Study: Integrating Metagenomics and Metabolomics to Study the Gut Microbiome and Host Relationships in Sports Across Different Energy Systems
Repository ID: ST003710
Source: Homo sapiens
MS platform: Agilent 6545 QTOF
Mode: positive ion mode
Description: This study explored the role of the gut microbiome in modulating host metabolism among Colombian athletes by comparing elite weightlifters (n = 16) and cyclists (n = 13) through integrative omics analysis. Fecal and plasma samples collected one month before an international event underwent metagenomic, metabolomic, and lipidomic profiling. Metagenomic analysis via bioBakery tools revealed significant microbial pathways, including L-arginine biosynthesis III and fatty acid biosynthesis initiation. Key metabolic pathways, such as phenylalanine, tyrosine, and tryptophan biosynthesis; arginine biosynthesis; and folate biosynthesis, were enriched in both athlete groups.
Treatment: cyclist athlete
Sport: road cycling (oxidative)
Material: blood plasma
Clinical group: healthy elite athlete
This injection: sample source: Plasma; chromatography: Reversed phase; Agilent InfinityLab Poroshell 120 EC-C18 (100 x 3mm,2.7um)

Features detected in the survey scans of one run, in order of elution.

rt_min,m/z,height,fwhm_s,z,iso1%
15.20,813.545,1.6e3,7,-,-
15.20,801.544,1.3e3,12,-,-
15.20,863.505,1.3e3,9,-,-
15.22,716.557,4.5e3,15,1,60
15.22,910.515,2.4e3,89,-,-
15.22,890.510,1.9e3,20,-,-
15.22,956.507,1.6e3,23,-,-
15.23,496.421,4.6e3,12,-,-
15.23,441.299,4.5e3,27,1,34
15.23,757.592,4.3e3,19,-,-
15.23,924.484,1.7e3,25,-,-
15.23,491.433,1.3e3,4,-,-
15.25,774.565,6.1e3,16,-,-
15.25,402.358,2.5e3,83,-,-
15.25,700.525,2.0e3,25,-,-
15.25,283.175,1.8e3,8,-,-
15.25,149.037,1.6e3,6,-,-
15.25,493.390,1.5e3,15,-,-
15.25,468.388,1.5e3,19,-,-
15.27,672.529,4.3e3,7,1,53
15.27,464.432,2.4e3,17,-,-
15.27,872.553,2.4e3,42,-,-
15.27,129.018,2.2e3,30,-,-
15.27,239.149,2.0e3,12,-,-
15.27,912.525,1.7e3,46,-,-
15.27,948.470,1.6e3,10,-,-
15.27,383.204,1.5e3,17,-,-
15.27,479.333,1.5e3,9,-,-
15.27,835.714,1.4e3,10,-,-
15.27,509.461,1.4e3,9,-,-
15.28,561.414,3.1e3,12,-,-
15.28,934.519,1.9e3,76,-,-
15.28,283.263,1.8e3,23,-,-
15.28,719.539,1.8e3,9,-,-
15.28,121.040,1.5e3,9,-,-
15.28,899.465,1.4e3,5,-,-
15.28,158.154,1.3e3,5,-,-
15.30,535.399,7.0e3,5,-,-
15.30,600.485,4.1e3,5,1,60
15.30,447.405,2.9e3,10,-,-
15.30,195.122,2.4e3,24,-,-
15.30,393.321,1.8e3,11,-,-
15.30,854.461,1.7e3,20,-,-
15.30,947.482,1.5e3,8,-,-
15.30,408.367,1.4e3,8,-,-
15.30,855.585,1.4e3,15,-,-
15.30,868.520,1.3e3,12,-,-
15.32,281.248,5.3e3,10,-,-
15.32,928.512,1.5e3,9,-,-
15.32,866.499,1.5e3,9,-,-
15.32,587.455,1.3e3,12,-,-
15.32,616.464,1.2e3,7,-,-
15.33,628.500,5.5e3,6,1,39
15.33,922.469,2.3e3,45,-,-
15.33,403.379,2.3e3,12,-,-
15.33,455.377,2.1e3,6,-,-
15.33,391.342,1.9e3,11,-,-
15.33,119.086,1.8e3,15,-,-
15.33,256.264,1.5e3,5,-,-
15.33,911.518,1.5e3,17,-,-
15.33,285.335,1.4e3,10,-,-
15.33,419.353,1.4e3,8,-,-
15.35,399.251,3.4e3,21,-,-
15.35,800.034,2.2e3,7,-,-
15.35,794.711,1.5e3,8,-,-
15.35,850.666,1.5e3,27,-,-
15.35,804.662,1.5e3,15,-,-
15.35,802.596,1.4e3,12,-,-
15.35,122.054,1.3e3,7,-,-
15.37,584.474,6.9e3,6,-,-
15.37,747.608,5.2e3,70,-,-
15.37,888.522,2.2e3,92,-,-
15.37,921.458,1.4e3,13,-,-
15.38,381.206,3.8e3,4,-,-
15.38,728.564,2.9e3,56,-,-
15.38,770.508,2.7e3,22,-,-
15.38,80.940,2.7e3,115,-,-
15.38,829.610,2.5e3,22,-,-
15.38,441.320,2.2e3,60,-,-
15.38,890.521,1.5e3,28,-,-
15.38,721.595,1.4e3,17,-,-
15.38,914.525,1.4e3,6,-,-
15.40,928.479,4.7e3,57,-,-
15.40,933.511,2.5e3,93,-,-
15.40,212.237,1.7e3,9,-,-
15.40,485.353,1.7e3,8,-,-
15.40,656.495,1.6e3,12,-,-
15.40,837.674,1.5e3,24,-,-
15.40,141.113,1.5e3,8,-,-
15.40,897.455,1.4e3,8,-,-
15.40,503.378,1.3e3,16,-,-
15.40,98.972,1.2e3,5,-,-
15.40,892.513,1.2e3,5,-,-
15.41,540.448,7.7e3,5,1,31
15.41,948.481,1.8e3,38,-,-
15.41,496.340,1.7e3,16,-,-
15.41,781.673,1.4e3,7,-,-
15.43,770.517,2.5e3,18,-,-
15.43,776.570,2.3e3,79,-,-
15.43,773.042,1.7e3,9,-,-
15.43,864.505,1.7e3,20,-,-
15.43,230.247,1.6e3,14,-,-
15.43,512.416,1.3e3,7,-,-
15.45,797.590,5.2e3,13,-,-
15.45,835.662,3.8e3,10,-,-
15.45,59.049,2.8e3,74,-,-
15.45,740.558,2.3e3,38,-,-
15.45,751.574,1.3e3,9,-,-
15.46,757.620,6.5e3,110,-,-
15.46,931.499,2.0e3,7,-,-
15.46,844.618,1.6e3,17,-,-
15.46,756.667,1.2e3,9,-,-
15.48,799.667,4.7e3,147,-,-
15.48,863.503,2.1e3,6,-,-
15.48,818.567,2.0e3,13,-,-
15.48,889.523,1.8e3,40,-,-
15.48,771.519,1.7e3,11,-,-
15.48,371.245,1.7e3,17,-,-
15.48,410.348,1.6e3,6,-,-
15.50,452.395,6.0e3,6,-,-
15.50,766.625,2.1e3,6,-,-
15.50,733.651,2.0e3,9,-,-
15.50,888.509,2.0e3,31,-,-
15.50,830.685,1.3e3,9,-,-
15.51,355.071,7.7e3,4,-,-
15.51,820.615,7.2e3,40,-,-
15.51,391.343,7.1e3,5,-,-
15.51,554.177,6.8e3,3,1,57
15.51,281.051,4.9e3,4,-,-
15.51,822.598,4.1e3,51,1,62
15.51,297.083,3.0e3,7,-,-
15.51,408.369,2.9e3,4,-,-
15.51,435.369,2.8e3,7,-,-
15.51,719.570,2.5e3,14,-,-
15.51,207.032,2.4e3,7,-,-
15.51,785.486,2.4e3,8,-,-
15.51,748.580,1.7e3,11,-,-
15.51,772.038,1.5e3,7,-,-
15.51,633.497,1.5e3,7,-,-
15.53,347.316,6.0e3,5,-,-
15.53,125.000,5.8e3,54,-,-
15.53,718.578,4.3e3,104,-,-
15.53,538.424,4.0e3,10,1,50
15.53,824.473,2.3e3,22,-,-
15.53,107.086,2.1e3,16,-,-
15.53,352.340,1.8e3,31,-,-
15.53,262.253,1.7e3,12,-,-
15.55,468.420,5.2e3,7,1,48
15.55,929.482,3.0e3,60,-,-
15.55,827.488,2.2e3,38,-,-
15.55,825.655,1.8e3,18,-,-
15.55,944.454,1.8e3,25,-,-
15.55,587.457,1.4e3,9,-,-
15.55,946.472,1.4e3,6,-,-
15.56,264.269,4.0e3,34,-,-
15.56,184.099,3.8e3,104,-,-
15.56,739.516,3.7e3,28,-,-
15.56,184.111,2.4e3,18,-,-
15.56,771.526,1.8e3,24,-,-
15.56,739.570,1.5e3,8,-,-
15.58,823.468,4.6e3,22,-,-
15.58,519.405,2.2e3,52,-,-
15.58,104.107,1.9e3,12,-,-
15.58,501.394,1.4e3,11,-,-
15.58,562.422,1.2e3,6,-,-
15.60,717.590,4.7e3,67,-,-
15.60,813.744,1.8e3,10,-,-
15.60,739.548,1.7e3,13,-,-
15.60,750.572,1.5e3,11,-,-
15.60,899.473,1.4e3,8,-,-
15.61,741.532,7.2e3,43,-,-
15.61,185.078,3.9e3,72,-,-
15.61,803.494,2.7e3,30,-,-
15.61,740.520,2.4e3,42,-,-
15.61,536.165,1.6e3,23,-,-
15.61,841.491,1.6e3,17,-,-
15.61,779.607,1.5e3,13,-,-
15.61,524.369,1.3e3,11,-,-
15.63,826.487,4.9e3,38,-,-
15.63,888.489,1.7e3,9,-,-
15.63,522.425,1.7e3,15,-,-
15.63,848.619,1.6e3,16,-,-
15.65,820.587,7.2e3,21,1,62
15.65,802.538,3.6e3,35,1,70
15.65,805.609,2.3e3,9,-,-
15.65,733.661,1.7e3,8,-,-
15.65,212.238,1.6e3,8,-,-
15.65,410.348,1.2e3,8,-,-
15.65,149.036,1.2e3,12,-,-
15.65,842.566,1.2e3,8,-,-
15.66,747.575,4.0e3,14,-,-
15.66,866.508,1.5e3,13,-,-
15.66,846.636,1.5e3,12,-,-
15.66,831.638,1.5e3,10,-,-
15.66,707.541,1.4e3,23,-,-
15.66,304.333,1.3e3,19,-,-
15.68,730.587,2.5e3,37,-,-
15.68,707.588,2.0e3,63,-,-
15.68,149.046,1.6e3,10,-,-
15.68,766.655,1.2e3,10,-,-
